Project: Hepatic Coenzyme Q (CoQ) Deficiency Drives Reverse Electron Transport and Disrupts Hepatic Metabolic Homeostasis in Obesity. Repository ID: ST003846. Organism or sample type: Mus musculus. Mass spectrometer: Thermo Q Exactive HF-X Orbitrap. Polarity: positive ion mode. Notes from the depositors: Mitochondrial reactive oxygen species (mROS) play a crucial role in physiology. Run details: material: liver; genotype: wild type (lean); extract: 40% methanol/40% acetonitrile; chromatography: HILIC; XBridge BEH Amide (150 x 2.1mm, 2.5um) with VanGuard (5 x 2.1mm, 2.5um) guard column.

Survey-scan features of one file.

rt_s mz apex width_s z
42 88.076 2.6e5 10 -
51 88.076 2.7e5 29 -
55 121.966 5.3e5 30 -
66 680.480 8.9e5 7 1
66 663.454 5.1e5 5 1
66 721.507 3.4e5 7 1
67 634.541 1.5e6 6 1
67 658.541 1.4e6 6 1
67 884.544 8.8e5 5 1
67 608.525 7.9e5 6 1
67 682.541 5.9e5 7 1
67 684.557 5.8e5 6 1
67 385.274 5.5e5 5 1
67 632.525 4.1e5 5 1
67 337.274 3.8e5 6 1
67 836.544 3.3e5 5 1
67 838.560 3.2e5 5 -
67 639.496 3.1e5 6 1
67 339.289 2.8e5 6 -
67 663.496 2.8e5 6 1
67 656.525 2.6e5 7 1
69 393.286 4.9e6 4 1
69 610.541 2.8e6 5 1
69 376.259 1.5e6 4 -
69 636.557 1.1e6 5 1
69 615.496 6.4e5 5 1
69 269.226 4.0e5 5 1
69 612.557 2.8e5 7 1
69 313.274 2.8e5 6 -
70 237.106 1.2e6 4 -
71 854.570 1.2e6 4 1
71 818.569 3.0e5 8 1
73 832.585 1.0e7 6 1
73 804.554 5.2e6 6 1
73 830.570 4.3e6 5 1
73 790.538 1.4e6 9 1
73 778.538 1.1e6 5 1
73 762.507 5.3e5 5 1
73 788.523 3.1e5 5 -
73 839.562 2.8e5 6 1
73 792.590 2.8e5 7 -
74 238.099 2.1e8 13 1
74 806.569 9.2e7 7 1
74 782.569 3.9e7 8 1
74 780.554 1.1e7 7 1
74 834.601 1.1e7 8 1
74 764.523 5.3e6 9 1
74 220.089 1.6e6 8 1
74 260.081 1.4e6 26 1
74 820.585 7.4e5 8 1
74 770.570 5.9e5 8 1
74 754.539 5.4e5 7 1
74 738.507 4.7e5 8 1
74 822.566 3.7e5 7 -
74 860.617 2.7e5 9 1
74 800.581 2.6e5 5 1
74 814.558 2.5e5 5 1
75 758.570 1.1e8 6 1
75 784.586 1.6e7 6 1
75 756.554 1.1e7 7 1
75 207.057 5.8e6 16 1
75 125.015 5.4e6 14 1
75 179.062 2.1e6 16 1
75 730.538 1.2e6 6 1
75 790.559 1.1e6 5 1
75 774.565 1.1e6 5 1
75 744.554 9.5e5 6 1
75 184.073 5.7e5 11 -
75 796.586 4.7e5 8 1
75 772.550 3.6e5 5 -
75 798.564 3.1e5 5 -
75 818.590 3.1e5 6 -
75 802.596 2.9e5 4 -
75 241.094 2.8e5 10 -
76 786.601 1.6e7 6 1
76 224.084 1.5e7 15 1
76 810.601 9.3e6 9 1
76 732.554 3.8e6 6 1
76 740.523 1.4e6 8 1
76 772.586 1.0e6 6 1
76 716.523 8.6e5 6 1
76 742.540 4.6e5 15 1
76 238.032 4.4e5 10 1
76 746.570 4.3e5 5 1
76 238.165 3.7e5 12 1
76 163.031 3.2e5 13 -
78 734.571 9.9e5 5 1
79 221.111 9.7e7 14 1
79 703.575 9.3e5 4 -
79 222.111 6.6e5 13 1
79 254.094 5.3e5 18 -
79 518.322 4.5e5 4 -
79 546.354 3.5e5 4 -
79 372.311 3.1e5 4 -
80 165.051 5.7e5 15 -
80 104.107 2.5e5 5 -
82 140.002 1.6e7 15 1
82 181.029 6.1e6 18 1
82 98.976 2.6e6 15 1
82 180.979 1.9e6 18 1
82 158.013 1.4e6 19 1
82 305.157 1.2e6 14 1
82 344.228 8.1e5 18 -
82 297.991 7.7e5 13 1
82 256.965 6.1e5 13 -
82 349.183 4.8e5 14 1
82 199.001 4.1e5 33 -
82 388.254 4.1e5 14 1
82 124.025 4.0e5 14 -
82 157.975 3.3e5 21 -
82 218.034 2.7e5 15 -
83 200.023 2.3e6 14 1
83 261.131 1.8e6 23 1
83 338.968 5.6e5 14 -
83 158.997 5.2e5 15 -
83 143.995 4.1e5 14 -
83 327.201 2.6e5 19 -
83 177.007 2.5e5 14 -
85 503.136 4.5e5 14 -
85 904.591 4.3e5 15 1
85 222.005 3.0e5 23 -
85 221.170 2.7e5 11 -
87 324.059 4.0e5 27 1
89 262.982 8.2e5 24 1
89 343.045 3.5e5 21 -
90 816.622 2.8e5 31 -
94 341.048 5.2e5 19 -
94 327.032 4.4e5 22 1
106 240.079 5.2e5 32 -
110 806.569 3.4e7 5 1
110 496.340 2.2e7 4 1
110 524.371 1.0e7 4 1
110 756.555 5.8e6 5 1
110 426.358 4.2e6 4 1
110 520.340 3.8e6 4 1
110 400.342 3.8e6 4 1
110 832.585 3.2e6 5 1
110 522.356 2.3e6 4 -
110 428.373 2.1e6 4 1
110 424.342 1.6e6 4 1
110 804.554 1.4e6 5 1
110 398.327 1.2e6 4 -
110 382.295 1.2e6 4 1
110 830.571 9.4e5 5 1
110 454.389 8.1e5 4 -
110 412.321 7.2e5 4 -
110 568.340 7.1e5 4 -
110 454.293 6.9e5 4 -
110 370.295 6.8e5 4 -
110 372.311 5.8e5 4 -
110 790.559 5.5e5 4 1
110 774.565 4.8e5 4 -
110 482.324 4.6e5 4 -
110 546.354 4.2e5 5 -
110 368.353 3.9e5 4 -
110 452.373 3.4e5 4 -
112 758.570 7.9e7 5 1
112 786.601 2.5e7 5 1
112 782.570 2.4e7 5 1
112 784.586 1.3e7 5 1
112 810.601 1.0e7 5 1
112 834.601 8.1e6 5 1
112 780.553 4.9e6 6 1
112 764.523 3.2e6 6 1
112 732.554 3.0e6 5 1
112 768.554 2.3e6 8 1
112 703.575 2.0e6 5 1
112 734.571 2.0e6 5 1
112 740.523 1.4e6 5 1
112 904.591 1.3e6 8 1
112 716.523 1.1e6 6 1
112 792.554 1.1e6 8 1
112 744.555 8.8e5 6 1
112 518.322 8.7e5 5 1
112 772.586 8.4e5 5 1
112 790.538 7.6e5 5 1
112 184.073 7.4e5 5 -
112 123.056 5.8e5 5 -
112 730.539 5.7e5 5 1
112 746.572 4.5e5 5 1
112 742.540 4.2e5 6 1
112 876.560 3.8e5 6 1
112 800.616 3.8e5 6 1
112 808.513 3.6e5 8 1
112 778.538 3.4e5 5 1
112 820.585 3.4e5 5 1
112 796.585 3.3e5 5 1
112 774.602 2.8e5 6 1
112 627.535 2.7e5 8 1
112 754.539 2.5e5 5 1
113 533.326 1.3e6 9 1
113 836.544 7.8e5 10 1
113 813.685 5.4e5 8 1
113 250.093 5.2e5 4 -
113 516.299 4.7e5 8 -
113 828.552 3.8e5 12 1
113 785.653 2.5e5 8 -
114 812.544 3.7e5 11 1
114 816.622 2.5e5 12 1
117 288.217 3.4e5 4 -
119 121.966 2.7e5 9 -
122 233.035 3.1e5 7 -
122 175.048 2.6e5 5 -
129 144.982 5.5e6 24 -
129 146.980 2.5e6 24 1
129 104.993 1.3e6 50 1
129 262.982 8.3e5 25 -
130 114.092 2.1e6 67 -
130 179.035 3.0e5 12 -
137 217.105 6.4e6 142 1
137 414.132 5.9e6 6 1
137 261.131 3.9e6 142 1
137 305.157 1.5e6 98 1
137 159.008 1.0e6 6 1
137 436.113 1.0e6 5 1
137 200.034 6.2e5 8 1
137 219.040 6.1e5 5 -
137 349.183 4.0e5 94 1
137 241.011 3.1e5 8 -
137 177.018 3.0e5 6 -
140 88.076 2.7e5 40 -
140 74.097 2.7e5 104 1
142 179.035 5.2e5 9 1
144 103.956 8.6e5 12 1
144 233.915 5.6e5 12 1
144 186.009 4.0e5 10 1
145 260.186 8.8e5 7 1
145 128.954 6.5e5 14 -
145 121.966 4.6e5 13 -
149 158.013 1.4e6 142 1
149 186.995 3.5e5 48 -
151 136.062 1.6e6 11 1
153 173.079 2.7e6 36 1
155 268.104 6.2e6 7 1
157 88.076 3.2e5 58 -
161 114.067 3.1e6 7 1
162 137.046 2.0e6 7 1
163 156.984 6.1e5 10 1
163 115.958 3.7e5 10 -
174 400.116 2.2e6 7 1
174 422.098 2.9e5 7 1
176 203.015 2.9e5 5 -
178 246.170 1.0e6 15 1
192 145.986 4.0e5 54 -
194 186.009 6.9e5 30 -
194 200.023 6.1e5 143 -
194 186.996 4.4e5 39 -
195 180.979 1.2e6 41 1
195 262.982 9.7e5 38 1
196 198.989 2.8e5 42 1
196 222.005 2.7e5 41 -
199 137.046 2.8e5 7 -
206 179.035 1.3e6 30 1
206 162.009 3.2e5 30 -
208 114.092 2.2e6 89 -
209 135.003 1.3e6 10 1
209 210.989 4.0e5 13 1
209 211.039 3.0e5 10 1
209 138.055 2.7e5 8 1
211 232.155 1.4e7 10 1
211 88.076 2.9e5 10 -
212 254.136 3.1e5 13 1
220 262.981 8.7e5 38 -
220 88.076 2.7e5 13 -
221 199.001 3.1e5 58 -
225 188.071 5.1e5 7 1
225 205.097 4.5e5 7 1
233 166.086 2.2e6 8 1
233 120.081 1.4e6 9 1
239 186.995 4.7e5 40 1
240 104.993 1.6e6 43 1
244 188.054 3.7e5 9 1
245 132.102 4.7e6 9 1
245 86.097 1.7e6 11 1
245 176.066 6.7e5 9 1
247 121.966 8.8e5 91 1
249 144.982 1.0e7 91 1
249 103.956 1.7e6 92 1
249 413.138 2.6e5 7 1
251 233.915 1.0e6 89 -
251 235.913 8.7e5 89 -
253 173.079 3.1e6 99 1
256 218.139 6.2e6 8 1
256 158.118 7.6e5 8 1
256 212.103 4.8e5 7 1
257 128.954 1.0e6 50 -
259 195.123 6.6e6 33 1
259 239.149 5.5e6 219 1
259 151.097 1.8e6 12 1
259 283.175 1.8e6 239 1
259 175.058 9.4e5 8 1
259 186.009 8.9e5 13 1
259 256.175 8.0e5 191 1
259 89.060 6.9e5 17 1
259 133.086 6.5e5 40 1
259 122.081 5.7e5 11 1
259 88.076 5.4e5 33 1
259 100.113 3.1e5 68 1
259 137.107 3.0e5 19 1
259 168.123 2.6e5 12 1
260 300.202 1.6e6 239 -
260 177.112 3.2e5 23 1
262 141.066 2.0e6 6 1
262 262.091 6.1e5 7 1
262 157.061 5.9e5 5 1
262 123.056 5.8e5 6 1
263 211.069 1.5e6 6 1
263 198.087 3.7e5 6 1
263 189.087 3.7e5 14 -
267 126.022 3.3e7 10 1
267 251.037 1.2e6 9 1
267 108.012 8.9e5 10 1
267 398.033 2.7e5 10 1
268 221.035 8.7e5 13 1
268 118.063 2.9e5 5 1
268 127.022 2.6e5 10 -
269 144.102 7.2e5 6 1
269 118.110 3.6e5 5 1
270 235.165 9.9e6 9 1
270 118.063 3.9e5 13 1
272 118.087 1.0e8 13 1
272 334.184 5.5e5 10 1
272 119.084 3.8e5 13 1
273 140.068 1.5e7 12 1
273 257.147 1.1e7 10 1
273 132.102 2.6e6 12 1
274 86.097 1.2e6 12 1
274 156.042 4.4e5 16 1
275 176.139 7.3e5 18 -
280 122.081 2.6e5 12 -
281 233.915 6.5e5 14 -
281 129.102 4.8e5 7 -
281 128.954 2.8e5 17 -
282 173.079 1.9e6 15 1
282 186.009 5.1e5 14 -
282 235.913 4.9e5 14 1
284 121.966 3.5e5 13 -
285 88.076 3.0e5 18 -
292 179.035 1.4e6 5 -
292 74.097 9.1e5 8 1
292 267.968 6.1e5 5 -
292 269.966 5.7e5 5 -
292 297.202 5.4e5 6 1
292 162.009 2.9e5 8 -
294 150.058 5.5e5 14 1
294 199.101 4.0e5 7 1
297 138.055 6.6e6 11 1
297 160.037 2.6e5 9 1
298 168.044 3.2e5 11 1
299 218.108 4.8e5 33 -
299 88.076 2.8e5 9 -
305 148.004 2.4e6 30 1
305 169.986 9.7e5 53 -
307 128.018 1.6e6 24 1
307 251.037 9.1e5 18 1
307 108.012 8.4e5 22 -
307 398.033 2.8e5 21 1
309 204.996 8.7e5 23 1
309 127.025 7.1e5 22 -
309 127.021 2.7e5 23 -
310 245.972 2.9e5 27 -
311 104.107 1.0e8 10 1
311 105.111 7.0e6 10 1
312 349.183 9.5e5 13 1
312 388.254 4.9e5 22 1
312 116.107 2.9e5 8 -
312 393.209 2.6e5 10 1
313 305.157 2.9e6 15 1
313 344.228 1.2e6 214 1
313 327.201 4.0e5 217 1
315 138.055 4.1e6 6 1
315 160.037 4.4e5 6 -
315 104.088 3.0e5 9 1
316 204.123 4.8e7 7 1
316 140.002 9.8e6 63 -
316 261.131 5.4e6 38 1
316 226.105 2.5e6 7 1
316 167.032 7.3e5 7 1
316 182.081 6.1e5 7 1
316 85.029 3.5e5 5 -
316 145.050 2.6e5 7 -
319 180.979 2.0e6 40 1
319 262.981 1.3e6 13 1
319 222.005 3.6e5 14 1
319 338.968 3.3e5 14 1
319 165.051 2.9e5 63 1
319 121.966 2.8e5 7 -
320 217.105 6.4e6 37 1
320 181.029 4.1e6 65 1
320 98.976 1.4e6 61 1
320 200.023 1.4e6 43 -
320 186.995 5.2e5 13 1
320 141.005 4.2e5 63 1
320 233.915 3.4e5 22 -
320 235.913 2.9e5 22 -
320 297.991 2.6e5 42 -
320 157.975 2.6e5 67 -
321 184.090 1.1e6 7 1
321 199.001 4.1e5 68 -
323 104.071 3.0e6 7 1
